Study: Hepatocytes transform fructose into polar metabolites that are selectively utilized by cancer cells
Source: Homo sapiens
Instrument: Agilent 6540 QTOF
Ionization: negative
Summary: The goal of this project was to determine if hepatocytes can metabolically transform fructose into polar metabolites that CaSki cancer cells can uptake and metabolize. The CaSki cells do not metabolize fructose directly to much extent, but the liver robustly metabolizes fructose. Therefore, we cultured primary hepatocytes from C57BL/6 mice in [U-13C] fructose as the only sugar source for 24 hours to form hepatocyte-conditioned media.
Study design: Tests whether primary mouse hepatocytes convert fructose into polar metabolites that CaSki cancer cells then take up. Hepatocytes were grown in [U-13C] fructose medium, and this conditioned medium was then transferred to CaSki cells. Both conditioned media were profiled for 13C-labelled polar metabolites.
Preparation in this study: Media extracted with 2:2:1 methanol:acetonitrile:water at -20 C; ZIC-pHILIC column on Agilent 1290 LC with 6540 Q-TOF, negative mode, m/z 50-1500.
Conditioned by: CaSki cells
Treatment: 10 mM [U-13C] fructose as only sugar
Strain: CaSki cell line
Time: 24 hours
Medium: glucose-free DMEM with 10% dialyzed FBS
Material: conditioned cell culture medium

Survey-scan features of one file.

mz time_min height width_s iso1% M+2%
1120.648 0.13 7.2e2 17 - -
983.674 0.16 9.9e2 16 - -
80.012 0.16 6.3e2 8 - -
1112.633 0.18 6.1e2 6 - -
758.758 0.18 6.0e2 16 - -
949.353 0.18 5.6e2 10 - -
936.015 0.19 7.3e2 15 - -
428.849 0.19 5.5e2 8 - -
229.938 0.21 1.3e3 27 - -
348.873 0.21 9.7e2 6 - -
1097.632 0.21 7.9e2 14 - -
325.186 0.24 8.6e2 22 - -
1006.669 0.24 8.4e2 13 - -
294.181 0.24 7.8e2 16 - -
895.359 0.24 7.5e2 8 - -
966.024 0.24 7.0e2 16 - -
1090.627 0.24 6.8e2 10 - -
118.005 0.24 5.4e2 6 - -
494.979 0.26 8.6e2 9 - -
1089.643 0.28 5.4e2 4 - -
726.747 0.29 9.1e2 17 - -
799.725 0.29 8.9e2 20 - -
1064.651 0.29 7.6e2 20 - -
253.221 0.29 6.5e2 11 - -
1041.988 0.29 6.4e2 17 - -
860.697 0.29 5.5e2 8 - -
105.938 0.31 1.2e3 71 - -
865.367 0.31 8.1e2 10 - -
490.969 0.31 6.9e2 12 - -
171.961 0.31 6.8e2 7 - -
1064.635 0.31 6.0e2 11 - -
338.912 0.33 8.3e2 12 - -
172.960 0.33 7.3e2 11 - -
1001.339 0.33 6.5e2 4 - -
124.972 0.33 6.4e2 7 - -
134.865 0.33 5.8e2 14 - -
190.946 0.34 1.1e3 9 - -
1052.646 0.34 1.1e3 16 - -
250.034 0.34 8.9e2 4 - -
885.695 0.34 7.9e2 6 - -
296.912 0.34 6.5e2 6 - -
238.980 0.34 6.2e2 18 - -
106.007 0.36 1.1e3 10 - -
620.792 0.36 6.8e2 19 - -
336.901 0.38 7.0e2 10 - -
168.965 0.39 1.2e3 18 - -
408.859 0.39 8.2e2 16 - -
401.876 0.39 7.9e2 16 - -
461.899 0.39 7.2e2 6 - -
490.977 0.39 7.0e2 21 - -
417.846 0.39 6.8e2 13 - -
196.872 0.39 5.4e2 8 - -
288.898 0.41 9.4e2 57 - -
185.079 0.41 8.0e2 6 - -
970.691 0.41 7.0e2 22 - -
143.033 0.41 7.0e2 7 - -
562.867 0.43 1.5e3 19 - -
746.750 0.43 1.2e3 20 - -
178.842 0.43 8.8e2 15 - -
914.019 0.43 8.2e2 15 - -
426.846 0.43 7.8e2 6 - -
900.709 0.43 5.6e2 16 - -
1142.611 0.44 5.7e2 7 - -
1090.646 0.44 5.4e2 7 - -
791.749 0.46 1.2e3 30 - -
107.935 0.46 7.4e2 10 - -
950.699 0.46 6.6e2 24 - -
367.883 0.48 1.6e3 24 - -
196.940 0.48 9.6e2 21 - -
830.059 0.48 7.7e2 31 - -
484.848 0.48 5.6e2 11 - -
200.949 0.49 7.6e2 14 - -
1019.977 0.49 6.6e2 8 - -
281.255 0.49 5.7e2 12 - -
272.022 0.51 5.8e2 7 - -
838.055 0.51 5.8e2 10 - -
594.971 0.51 5.6e2 13 - -
146.979 0.53 1.5e3 53 - -
905.695 0.53 9.0e2 56 - -
864.729 0.53 6.6e2 36 - -
994.929 0.53 6.4e2 10 - -
983.672 0.53 5.5e2 7 - -
106.005 0.56 1.3e3 51 - -
791.739 0.56 8.1e2 9 - -
375.872 0.56 5.7e2 8 - -
348.874 0.58 1.1e3 7 - -
799.732 0.58 1.0e3 15 - -
149.003 0.58 8.1e2 12 - -
185.977 0.58 6.9e2 8 - -
229.104 0.58 6.6e2 10 - -
346.876 0.59 1.3e3 53 - -
885.702 0.59 9.1e2 22 - -
355.876 0.59 8.6e2 29 - -
115.076 0.59 5.6e2 11 - -
1117.639 0.59 5.6e2 19 - -
1041.975 0.61 6.6e2 10 - -
178.845 0.64 8.6e2 25 - -
1044.641 0.64 7.1e2 13 - -
938.678 0.64 6.8e2 18 - -
852.719 0.66 9.1e2 47 - -
121.030 0.66 7.2e2 14 - -
699.614 0.66 6.5e2 56 - -
367.887 0.68 1.3e3 9 - -
196.943 0.68 8.6e2 11 - -
152.008 0.68 5.7e2 6 - -
272.928 0.69 1.6e3 9 - -
172.964 0.69 1.1e3 7 - -
168.965 0.69 1.1e3 6 - -
339.204 0.69 7.9e2 12 - -
991.666 0.69 6.7e2 34 - -
701.755 0.69 6.3e2 7 - -
280.984 0.71 7.7e2 6 - -
944.942 0.71 7.5e2 21 - -
91.024 0.71 7.5e2 12 - -
95.061 0.71 5.7e2 26 - -
1064.633 0.71 5.4e2 11 - -
189.056 0.73 1.3e3 7 - -
799.734 0.73 9.5e2 12 - -
461.894 0.73 7.6e2 24 - -
954.669 0.73 7.1e2 12 - -
190.945 0.73 6.6e2 5 - -
180.991 0.73 6.1e2 14 - -
983.676 0.73 5.6e2 5 - -
347.894 0.74 1.2e3 6 - -
237.131 0.74 7.4e2 15 - -
401.874 0.74 6.5e2 14 - -
522.812 0.76 1.1e3 96 - -
348.875 0.76 1.0e3 10 - -
150.096 0.76 8.8e2 6 - -
196.872 0.76 7.8e2 7 - -
281.250 0.76 6.8e2 8 - -
971.325 0.76 5.4e2 7 - -
206.950 0.78 1.4e3 34 - -
1052.637 0.78 1.3e3 38 - -
640.786 0.78 9.2e2 19 - -
685.784 0.78 9.2e2 16 - -
280.989 0.79 7.4e2 7 - -
295.911 0.81 1.1e3 22 - -
693.767 0.81 1.1e3 49 - -
428.842 0.81 8.1e2 21 - -
117.956 0.81 7.1e2 13 - -
190.948 0.81 6.6e2 6 - -
754.735 0.81 6.5e2 12 - -
145.076 0.83 1.9e3 7 - -
832.721 0.83 9.5e2 40 - -
726.750 0.83 9.0e2 20 - -
746.754 0.83 7.4e2 16 - -
544.967 0.83 7.0e2 9 - -
966.663 0.83 6.5e2 7 - -
375.871 0.83 5.9e2 18 - -
107.937 0.83 5.7e2 9 - -
746.740 0.84 8.1e2 11 - -
408.856 0.84 7.8e2 26 - -
559.820 0.84 6.5e2 13 - -
958.674 0.84 6.1e2 7 - -
970.696 0.84 6.0e2 5 - -
832.711 0.86 7.8e2 12 - -
115.076 0.86 7.0e2 20 - -
484.855 0.86 5.9e2 9 - -
787.733 0.86 5.7e2 14 - -
1150.606 0.86 5.6e2 17 - -
924.685 0.86 5.5e2 22 - -
227.203 0.88 8.4e2 14 - -
238.930 0.88 8.2e2 19 - -
91.022 0.88 7.8e2 16 - -
461.903 0.88 6.7e2 23 - -
133.010 0.88 6.0e2 13 - -
168.966 0.89 1.2e3 13 - -
994.943 0.89 5.9e2 23 - -
946.670 0.91 1.8e3 52 - -
149.004 0.91 9.2e2 16 - -
620.784 0.91 6.7e2 25 - -
190.945 0.91 6.6e2 16 - -
330.914 0.91 6.5e2 8 - -
250.031 0.93 1.0e3 8 - -
105.941 0.93 9.7e2 10 - -
150.097 0.93 9.5e2 8 - -
1030.652 0.93 8.9e2 44 - -
1132.611 0.93 6.7e2 14 - -
877.706 0.93 6.5e2 7 - -
681.761 0.93 5.9e2 18 - -
1132.631 0.94 9.4e2 23 - -
347.885 0.94 8.4e2 6 - -
970.679 0.94 6.1e2 8 - -
848.708 0.94 5.7e2 7 - -
401.867 0.94 5.5e2 5 - -
138.941 0.96 1.2e3 7 - -
355.876 0.96 7.2e2 12 - -
944.942 0.96 6.2e2 12 - -
230.989 0.98 9.4e2 19 - -
779.742 0.98 8.2e2 10 - -
229.066 0.98 6.3e2 9 - -
962.647 0.98 6.2e2 10 - -
701.758 0.98 5.9e2 11 - -
117.959 0.99 7.4e2 16 - -
1068.611 1.01 8.8e2 10 - -
640.779 1.01 8.1e2 8 - -
104.000 1.01 5.8e2 14 - -
787.718 1.01 5.6e2 17 - -
172.959 1.03 1.0e3 10 - -
